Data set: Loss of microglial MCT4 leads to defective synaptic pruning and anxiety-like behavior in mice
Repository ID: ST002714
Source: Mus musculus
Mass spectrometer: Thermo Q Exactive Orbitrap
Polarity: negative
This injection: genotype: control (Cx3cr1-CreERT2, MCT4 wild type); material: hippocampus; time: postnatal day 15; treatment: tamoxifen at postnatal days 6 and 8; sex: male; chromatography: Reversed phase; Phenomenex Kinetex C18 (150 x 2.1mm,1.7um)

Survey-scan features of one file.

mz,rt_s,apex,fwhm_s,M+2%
94.979,2,1.3e6,2,-
99.018,3,1.1e5,5,-
116.927,5,9.4e5,6,-
74.023,5,1.3e5,10,-
115.050,5,1.3e5,5,-
94.979,5,1.3e6,6,-
83.023,5,6.4e5,4,-
94.979,9,1.2e6,3,-
94.979,10,1.4e6,14,-
155.000,10,2.9e5,27,-
140.985,10,1.2e5,23,-
115.050,12,1.2e5,5,-
75.007,12,1.1e5,12,-
141.016,14,2.8e5,16,-
116.927,18,9.9e5,12,-
83.023,18,6.6e5,6,-
127.000,18,2.1e5,18,-
112.984,18,1.9e5,18,-
74.023,18,1.2e5,11,-
115.050,18,1.2e5,15,-
98.023,21,1.1e5,7,-
94.979,28,1.1e6,6,-
141.016,28,2.6e5,14,-
217.002,29,2.4e5,11,-
202.986,29,2.4e5,10,-
188.971,29,1.8e5,10,-
160.976,29,1.1e5,10,-
320.062,30,1.0e6,3,-
159.526,30,2.8e5,2,-
302.051,30,2.6e5,3,-
325.065,30,2.6e5,2,-
403.008,30,2.1e5,1,-
285.072,31,7.4e5,3,-
151.037,31,3.6e5,3,-
303.083,31,3.6e6,3,2
230.529,31,4.9e5,2,-
196.022,31,3.4e5,2,-
114.018,31,2.9e5,1,-
257.993,31,1.2e5,2,-
462.066,31,1.1e5,2,-
174.039,32,6.5e7,2,1
130.049,32,3.8e6,2,-
302.533,32,1.8e6,2,-
565.047,32,1.3e6,2,5
606.073,32,1.1e6,2,-
273.966,32,7.7e5,2,-
354.061,32,5.6e5,2,-
188.055,32,4.3e5,2,-
83.023,32,4.3e5,3,-
275.088,32,4.2e5,2,-
156.029,32,4.1e5,2,-
371.070,32,4.0e5,1,-
88.039,32,3.7e5,2,-
304.060,32,3.6e5,3,-
305.044,32,2.7e5,3,-
611.144,32,2.6e5,3,56
71.012,32,2.1e5,2,-
272.008,32,2.0e5,2,-
173.008,32,1.6e5,6,-
338.988,32,1.5e5,3,-
261.072,32,1.4e5,2,-
401.050,32,1.1e5,2,-
115.002,32,1.1e6,2,-
282.020,32,5.6e5,2,-
138.969,32,1.3e5,2,-
133.013,32,9.6e6,3,1
434.070,32,1.8e6,1,4
305.068,32,7.9e5,2,-
147.028,32,7.3e5,2,-
161.044,32,4.7e5,2,-
404.059,32,3.3e5,2,-
117.018,32,3.0e5,2,-
344.038,32,2.4e5,1,-
175.037,32,2.1e5,2,-
563.112,32,1.6e5,1,-
145.049,32,1.4e5,2,-
456.052,32,1.2e5,2,-
268.916,32,1.2e5,2,-
259.022,33,2.0e7,2,2
519.051,33,1.3e6,1,4
289.032,33,1.2e6,2,3
168.989,33,8.3e5,3,-
489.041,33,4.9e5,2,-
338.066,33,3.4e5,4,5
583.057,33,2.6e5,2,-
426.021,33,2.5e5,2,-
300.048,33,2.2e5,2,-
429.020,33,2.2e5,1,-
549.062,33,1.5e5,1,-
393.043,33,1.3e5,2,-
319.043,33,1.3e5,2,-
306.960,33,1.1e5,2,-
498.076,33,1.1e5,1,-
96.968,33,1.9e7,1,1
146.044,33,9.9e6,1,-
229.011,33,4.2e6,2,1
78.957,33,4.0e6,1,-
356.999,33,3.3e6,2,4
323.028,33,2.7e6,2,2
322.044,33,8.0e5,2,9
110.984,33,5.9e5,2,-
174.946,33,2.9e5,2,-
199.000,33,2.5e5,2,-
171.005,33,2.3e5,3,-
192.022,33,1.9e5,3,-
387.009,33,1.7e5,2,-
420.021,33,1.7e5,2,-
522.087,33,1.7e5,1,-
257.006,33,1.6e5,3,-
138.979,33,1.5e5,3,-
401.060,33,1.4e5,1,-
207.014,33,1.3e5,4,-
421.005,33,6.1e5,2,-
326.988,33,6.0e5,2,-
607.069,33,4.8e5,2,-
196.894,33,3.9e5,2,-
454.976,33,3.5e5,1,-
272.017,33,3.1e5,2,-
180.520,33,2.0e5,2,-
266.967,33,2.0e5,2,-
382.550,33,1.3e5,2,-
216.927,33,1.1e5,2,-
347.039,34,8.5e6,2,2
194.945,34,3.3e6,2,-
362.050,34,2.3e6,3,2
445.016,34,2.1e6,2,-
176.935,34,1.8e6,2,-
173.015,34,9.4e5,2,-
292.923,34,6.3e5,2,-
542.993,34,3.2e5,1,-
460.027,34,2.6e5,2,-
695.086,34,2.5e5,2,-
267.073,34,2.3e5,2,-
158.924,34,1.5e5,2,-
390.900,34,1.2e5,1,-
78.957,34,4.8e6,3,-
191.019,34,2.7e6,4,-
244.022,34,1.9e6,2,-
230.006,34,6.7e5,2,-
273.038,34,5.4e5,2,-
406.075,34,3.3e5,2,-
494.092,34,2.1e5,2,-
239.034,34,1.1e5,2,-
146.044,34,7.6e7,2,1
132.029,34,2.3e7,2,1
128.034,34,9.7e6,2,1
134.893,34,7.1e6,2,-
136.890,34,2.3e6,2,-
135.028,34,2.1e6,2,-
308.098,34,2.0e6,2,-
102.054,34,1.6e6,2,-
132.945,34,1.1e6,2,-
116.927,34,9.4e5,9,-
135.893,34,7.4e5,2,35
88.039,34,6.3e5,2,-
445.052,34,5.1e5,2,-
195.050,34,4.3e5,2,-
129.018,34,2.8e5,5,-
245.043,34,2.4e5,2,-
147.042,34,2.3e5,2,-
160.060,34,2.2e5,2,-
425.080,34,1.3e5,2,-
266.004,34,1.3e5,2,-
226.995,34,1.2e5,3,-
165.039,34,1.2e5,2,-
333.059,34,1.2e5,2,-
258.038,34,1.2e5,2,-
204.003,34,1.1e5,3,-
152.994,34,1.1e5,2,-
89.023,35,5.7e7,2,1
175.024,35,8.4e6,2,1
90.026,35,1.8e6,1,-
124.990,35,1.6e6,2,-
237.988,35,1.4e6,2,-
132.899,35,3.5e5,2,-
287.064,35,3.5e5,2,-
280.035,35,3.5e5,3,-
488.058,35,2.9e5,2,-
119.033,35,2.4e5,2,-
75.007,35,2.0e5,10,-
400.041,35,1.9e5,2,-
427.088,35,1.6e5,1,-
329.111,35,1.5e5,2,-
211.000,35,1.5e5,3,-
241.059,35,1.4e5,3,-
335.965,35,1.3e5,2,-
219.977,35,1.3e5,2,-
209.029,35,1.2e5,2,-
654.121,35,1.2e5,1,-
145.013,35,1.1e5,2,-
421.054,35,1.1e5,2,-
153.867,35,1.1e5,1,-
306.076,35,1.1e7,2,4
140.010,35,9.3e6,2,1
168.042,35,1.5e6,2,-
242.079,35,9.0e5,3,-
87.007,35,7.1e5,2,-
404.053,35,5.6e5,2,-
218.035,35,4.8e5,2,33
281.030,35,4.7e5,2,-
323.077,35,2.0e5,2,-
272.089,35,1.7e5,2,-
447.095,35,1.6e5,2,-
175.987,35,1.5e5,2,-
335.079,35,1.5e5,1,-
187.071,35,1.1e5,2,-
346.055,35,8.2e6,2,2
103.038,35,1.3e6,2,-
444.032,35,6.9e5,2,-
487.074,35,3.5e5,2,-
228.063,35,3.3e5,4,-
653.139,35,2.2e5,2,-
693.118,35,1.5e5,1,-
493.108,35,1.4e5,1,-
166.017,36,4.6e5,2,-
73.028,37,1.4e5,2,-
96.968,38,5.1e6,1,-
189.003,38,1.5e6,2,-
117.018,38,8.0e5,2,-
71.012,38,6.0e5,4,-
83.023,38,5.9e5,8,-
379.015,38,4.8e5,1,-
217.002,38,4.8e5,2,-
161.008,38,4.4e5,2,-
202.986,38,2.9e5,2,-
288.929,38,2.9e5,2,-
174.991,38,1.9e5,1,-
187.096,38,1.9e5,1,-
141.016,38,1.7e5,2,-
160.976,38,1.3e5,1,-
115.039,38,1.3e5,1,-
286.980,38,1.2e5,1,-
132.980,38,1.2e5,1,-
234.975,38,1.2e5,2,-
115.050,38,1.2e5,15,-
235.973,38,1.1e5,2,-
74.023,38,4.9e5,1,-
221.059,38,3.1e5,1,-
181.028,38,1.5e5,1,-
99.007,38,1.4e5,2,-
98.023,38,1.1e5,12,-
145.060,38,9.4e6,1,1
214.048,38,3.9e5,2,-
221.983,38,3.7e5,2,-
131.045,38,3.6e5,3,-
215.032,38,1.7e5,2,-
103.002,38,1.0e5,2,-
179.055,39,6.5e6,2,1
239.076,39,3.3e6,2,2
104.034,39,3.0e6,1,-
499.051,39,2.9e6,2,18
74.023,39,1.1e6,2,-
225.061,39,1.0e6,2,-
125.003,39,5.5e5,2,-
271.004,39,4.6e5,2,-
374.036,39,3.3e5,2,-
472.013,39,2.7e5,2,-
411.983,39,1.5e5,2,-
597.028,39,1.4e5,1,-
124.006,39,1.9e8,2,5
145.060,39,1.7e7,2,1
249.021,39,9.8e6,2,9
125.009,39,4.1e6,2,-
102.054,39,3.2e6,2,-
624.065,39,1.5e6,2,-
125.005,39,1.3e6,2,-
749.080,39,1.2e6,2,-
127.050,39,1.1e6,2,-
304.070,39,4.8e5,2,-
270.076,39,4.2e5,1,-
161.044,39,4.0e5,3,-
875.095,39,2.5e5,1,-
106.979,39,1.9e5,2,-
223.932,39,1.6e5,2,-
87.043,39,1.6e5,2,-
117.054,39,1.1e5,2,-
218.102,39,2.5e6,1,-
118.049,39,1.2e6,2,-
155.000,39,2.6e5,5,-
343.117,39,2.0e5,1,-
108.011,39,1.3e5,2,-
131.081,39,1.2e5,2,-
325.125,39,1.1e5,2,-
636.174,40,4.0e5,1,-
630.120,40,3.5e5,1,-
181.049,40,2.7e5,1,-
364.091,40,2.3e5,2,-
181.071,40,2.2e5,2,-
761.190,40,1.3e5,1,-
151.060,40,1.2e5,1,-
106.039,40,1.2e5,3,-
113.023,40,1.1e5,2,-
88.039,40,2.0e7,2,-
130.061,40,1.3e7,2,-
261.131,40,7.2e5,1,-
511.160,40,6.8e5,2,-
386.146,40,6.3e5,2,-
310.125,40,5.2e5,1,-
255.076,40,4.4e5,1,-
392.201,40,3.1e5,1,-
779.354,40,2.5e5,1,-
112.050,40,2.1e5,2,-
773.299,40,1.7e5,1,-
648.284,40,1.7e5,1,-
131.058,40,1.6e5,1,-
517.215,40,1.6e5,1,-
380.091,40,1.6e5,1,-
201.112,40,1.4e5,1,-
642.229,40,1.2e5,1,-
114.055,40,8.1e5,1,-
157.035,40,3.6e5,1,-
209.029,40,1.0e5,5,-
154.061,41,7.6e5,4,-
277.058,41,1.9e5,3,-
283.113,41,1.2e5,2,-
225.099,41,1.8e5,2,-
239.114,41,1.1e5,2,-
135.030,42,9.9e6,1,-
267.073,42,8.5e6,1,1
173.008,42,3.2e6,2,1
129.018,42,3.0e6,2,1
99.007,42,2.7e6,1,-
180.065,42,1.8e6,1,-
243.062,42,1.8e6,1,-
142.997,42,1.6e6,2,-
112.987,42,1.5e6,2,-
71.012,42,1.2e6,2,-
116.070,42,1.2e6,1,-
191.019,42,9.1e5,2,-
316.034,42,8.2e5,1,3
151.025,42,8.2e5,1,-
85.028,42,6.7e5,2,-
347.025,42,5.9e5,1,-
145.013,42,5.8e5,2,-
242.078,42,5.5e5,2,-
304.078,42,5.2e5,2,-
365.036,42,3.8e5,1,-
392.088,42,3.7e5,1,-
121.028,42,3.2e5,2,-
83.012,42,3.2e5,1,-
441.089,42,2.9e5,1,-
147.029,42,2.7e5,4,-
383.046,42,2.4e5,1,-
282.084,42,2.4e5,1,-
398.142,42,2.1e5,1,-
322.089,42,2.0e5,1,-
535.154,42,1.9e5,1,-
237.025,42,1.7e5,1,-
190.053,42,1.6e5,1,-
368.076,42,1.4e5,1,-
136.027,42,1.3e5,1,-
459.100,42,1.2e5,1,-
124.986,42,1.1e5,1,-
115.002,42,1.1e5,2,-
130.086,42,1.8e6,3,-
226.996,42,1.3e6,2,34
148.042,42,6.8e5,1,-
111.018,42,6.6e5,1,-
233.030,42,5.8e5,2,-
219.014,42,3.1e5,2,-
270.986,42,2.9e5,2,-
205.034,42,2.4e5,2,-
101.023,42,1.7e5,5,-
365.050,42,1.2e5,1,-
288.996,42,1.1e5,2,-
78.957,43,4.1e5,3,-
94.979,43,7.1e5,6,-
134.893,43,2.5e5,3,-
217.002,44,3.3e5,6,-
202.986,44,2.2e5,4,-
174.991,44,1.7e5,4,-
132.981,44,1.3e5,3,-
90.970,44,1.2e5,2,-
160.976,44,1.2e5,4,-
145.097,45,6.7e5,5,-
162.959,45,2.4e5,2,-
100.984,45,1.7e5,2,-
204.970,45,1.1e5,2,-
84.989,45,4.4e5,3,-
166.993,45,1.8e5,3,-
190.954,45,1.6e5,2,-
206.928,45,1.4e5,1,-
234.923,45,1.2e5,2,-
232.965,45,1.2e5,2,-
218.949,45,1.2e5,2,-
141.015,46,6.2e6,1,-
156.990,46,1.4e6,1,-
248.939,46,1.5e5,2,-
128.979,46,1.2e5,2,-
112.984,46,1.6e6,7,-
99.005,46,7.8e5,6,-
181.008,46,2.6e5,3,-
262.955,46,1.2e5,3,-
213.085,46,1.1e5,3,-
346.973,46,1.0e5,3,-
141.015,47,1.7e7,3,1
127.000,47,7.5e6,5,1
223.019,47,9.6e5,4,-
209.004,47,5.0e5,4,-
305.023,47,4.3e5,3,-
